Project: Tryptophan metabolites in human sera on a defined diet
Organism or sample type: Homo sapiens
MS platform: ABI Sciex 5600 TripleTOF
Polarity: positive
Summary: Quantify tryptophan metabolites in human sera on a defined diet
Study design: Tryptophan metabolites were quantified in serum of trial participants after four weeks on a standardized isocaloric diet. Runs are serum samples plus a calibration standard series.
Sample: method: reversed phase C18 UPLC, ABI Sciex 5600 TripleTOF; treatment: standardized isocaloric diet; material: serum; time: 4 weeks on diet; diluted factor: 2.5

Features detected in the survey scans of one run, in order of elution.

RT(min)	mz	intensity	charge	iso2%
14.53	495.366	7.0e2	3	-
14.53	389.311	5.2e2	-	-
14.53	371.294	5.1e2	-	-
14.53	367.287	4.1e2	-	-
14.53	481.023	3.9e2	-	-
14.53	364.324	3.6e2	-	-
14.53	194.135	3.5e2	-	-
14.53	291.298	3.1e2	-	-
14.53	479.038	3.0e2	3	-
14.53	462.388	2.9e2	-	-
14.53	398.808	1.2e2	-	-
14.53	343.282	1.1e2	-	-
14.53	165.180	1.0e2	-	-
14.57	338.304	8.5e2	-	-
14.57	450.869	6.9e2	2	-
14.57	442.354	6.3e2	2	-
14.57	297.275	5.4e2	-	-
14.57	155.121	4.4e2	-	-
14.57	207.195	3.2e2	-	-
14.57	371.364	2.5e2	-	-
14.57	439.876	2.3e2	-	-
14.57	423.324	2.2e2	-	-
14.57	189.182	2.1e2	-	-
14.57	335.306	2.1e2	-	-
14.57	188.146	2.0e2	-	-
14.57	417.309	1.7e2	-	-
14.57	301.286	1.5e2	-	-
14.57	488.372	1.5e2	-	-
14.57	445.422	1.5e2	-	-
14.57	130.061	1.2e2	-	-
14.57	473.697	1.1e2	-	-
14.57	126.972	9.3e1	-	-
14.57	188.072	8.5e1	-	-
14.61	122.107	9.7e2	-	-
14.61	325.283	9.6e2	-	-
14.61	466.013	4.8e2	3	-
14.61	357.319	4.7e2	-	-
14.61	467.354	4.7e2	1	-
14.61	441.350	2.9e2	-	-
14.61	484.382	2.3e2	-	-
14.61	371.141	2.0e2	-	-
14.61	319.261	1.7e2	-	-
14.61	257.273	1.5e2	-	-
14.61	219.233	1.3e2	-	-
14.61	452.348	1.2e2	-	-
14.61	267.261	1.1e2	-	-
14.61	239.261	1.0e2	-	-
14.64	465.337	9.4e2	-	-
14.64	407.326	6.6e2	-	-
14.64	278.238	5.6e2	-	-
14.64	173.150	5.1e2	-	-
14.64	52.021	4.3e2	-	-
14.64	420.338	3.7e2	-	-
14.64	342.317	3.6e2	2	-
14.64	429.355	3.0e2	-	-
14.64	428.852	3.0e2	-	-
14.64	243.238	2.6e2	-	-
14.64	422.812	2.4e2	-	-
14.64	409.345	2.2e2	-	-
14.64	451.670	2.0e2	-	-
14.64	464.695	1.8e2	-	-
14.64	349.222	1.2e2	-	-
14.64	191.198	1.1e2	-	-
14.64	118.096	1.1e2	-	-
14.68	241.277	1.3e2	-	-
14.72	81.076	7.2e2	-	-
14.72	133.112	5.8e2	-	-
14.72	97.072	3.5e2	-	-
14.72	137.144	3.0e2	-	-
14.72	465.371	2.4e2	-	-
14.72	220.135	1.0e2	-	-
14.76	135.129	1.0e3	-	-
14.76	332.293	6.0e2	-	-
14.76	310.307	6.0e2	-	-
14.76	170.170	5.4e2	-	-
14.76	192.155	5.0e2	-	-
14.76	359.334	4.7e2	-	-
14.76	147.130	4.5e2	-	-
14.76	239.225	3.7e2	-	-
14.76	408.331	2.0e2	-	-
14.76	460.356	9.0e1	-	-
14.76	177.181	6.8e1	-	-
14.80	180.156	8.0e2	-	-
14.80	165.143	6.8e2	-	-
14.80	153.141	2.6e2	-	-
14.80	311.215	2.2e2	-	-
14.80	255.223	1.8e2	-	-
14.80	251.227	1.6e2	-	-
14.80	195.194	1.1e2	-	-
14.80	397.798	8.9e1	-	-
14.84	250.205	1.0e3	-	-
14.84	228.219	8.1e2	-	-
14.84	324.325	6.5e2	-	-
14.84	347.301	5.8e2	-	-
14.84	409.314	4.2e2	2	-
14.84	198.205	4.0e2	-	-
14.84	223.193	3.6e2	-	-
14.84	175.165	3.4e2	-	-
14.84	497.402	2.7e2	-	-
14.84	395.379	2.5e2	-	-
14.84	385.350	2.5e2	-	-
14.84	297.276	2.3e2	-	-
14.84	348.299	2.2e2	-	-
14.84	336.316	1.8e2	-	-
14.84	421.375	1.6e2	-	-
14.84	491.423	1.3e2	-	-
14.84	329.305	8.5e1	-	-
14.87	133.113	5.9e2	-	-
14.87	493.396	4.3e2	2	-
14.87	482.400	3.8e2	-	-
14.87	163.163	2.5e2	-	-
14.87	355.292	2.2e2	-	-
14.87	305.280	2.0e2	-	-
14.87	383.362	1.6e2	-	-
14.87	490.916	1.2e2	-	-
14.91	284.289	9.9e2	-	-
14.91	385.304	3.9e2	-	-
14.91	408.293	2.2e2	-	-
14.91	471.378	1.9e2	-	-
14.91	370.262	1.5e2	-	-
14.95	327.286	2.1e2	-	-
14.99	164.120	1.0e3	-	-
14.99	123.127	9.8e2	-	-
14.99	147.130	8.9e2	-	-
14.99	77.044	8.8e2	-	-
14.99	114.101	7.4e2	-	-
14.99	296.291	6.5e2	-	-
14.99	85.071	5.5e2	-	-
14.99	97.109	5.2e2	-	-
14.99	97.072	4.1e2	-	-
14.99	128.118	3.7e2	-	-
14.99	351.173	3.7e2	-	-
14.99	105.078	2.5e2	-	-
14.99	141.140	2.5e2	-	-
14.99	123.091	1.8e2	-	-
15.03	463.392	5.8e2	1	-
15.03	423.396	3.5e2	-	-
15.03	420.282	2.7e2	-	-
15.03	323.293	2.4e2	-	-
15.03	277.246	2.3e2	-	-
15.03	496.393	1.6e2	-	-
15.03	217.205	1.0e2	-	-
15.07	482.873	6.3e2	2	-
15.07	485.366	4.1e2	3	-
15.07	405.382	2.3e2	-	-
15.07	471.884	2.3e2	-	-
15.07	406.384	2.0e2	-	-
15.07	367.339	1.5e2	-	-
15.10	209.155	9.1e2	-	-
15.10	156.153	5.6e2	-	-
15.10	479.893	4.7e2	2	-
15.10	139.124	4.6e2	-	-
15.10	149.109	4.3e2	-	-
15.10	151.126	4.2e2	-	-
15.10	451.358	3.3e2	-	-
15.10	341.344	3.0e2	-	-
15.10	470.684	2.8e2	-	-
15.10	449.362	2.5e2	-	-
15.10	457.876	2.2e2	-	-
15.10	455.397	1.7e2	-	-
15.10	483.709	1.6e2	3	-
15.10	469.035	1.5e2	-	-
15.10	405.342	1.2e2	-	-
15.10	417.341	1.1e2	-	-
15.14	460.356	7.1e2	2	-
15.14	67.033	5.1e2	-	-
15.14	438.371	2.0e2	-	-
15.14	301.177	9.3e1	-	-
15.18	283.258	4.7e2	-	-
15.18	456.008	1.8e2	-	-
15.18	370.355	1.8e2	-	-
15.18	481.404	1.8e2	-	-
15.18	311.213	1.7e2	-	-
15.18	483.420	1.6e2	-	-
15.18	474.357	1.5e2	-	-
15.18	401.387	9.5e1	-	-
15.18	433.308	9.3e1	-	-
15.18	429.143	8.3e1	-	-
15.22	93.077	9.0e2	-	-
15.22	91.061	8.9e2	-	-
15.22	95.093	6.9e2	-	-
15.22	79.060	6.7e2	-	-
15.22	83.091	6.0e2	-	-
15.22	375.295	1.4e2	-	-
15.22	463.358	1.0e2	-	-
15.26	294.274	9.3e2	-	-
15.26	150.102	5.1e2	-	-
15.26	421.378	1.9e2	-	-
15.26	447.430	1.4e2	-	-
15.26	445.417	1.3e2	-	-
15.26	449.863	1.0e2	-	-
15.30	441.337	7.1e2	-	-
15.30	281.278	5.7e2	-	-
15.30	321.276	4.5e2	-	-
15.30	410.307	3.9e2	-	-
15.30	447.398	3.5e2	-	-
15.30	497.397	2.6e2	-	-
15.30	479.477	2.3e2	-	-
15.30	310.346	1.9e2	-	-
15.30	442.348	1.9e2	-	-
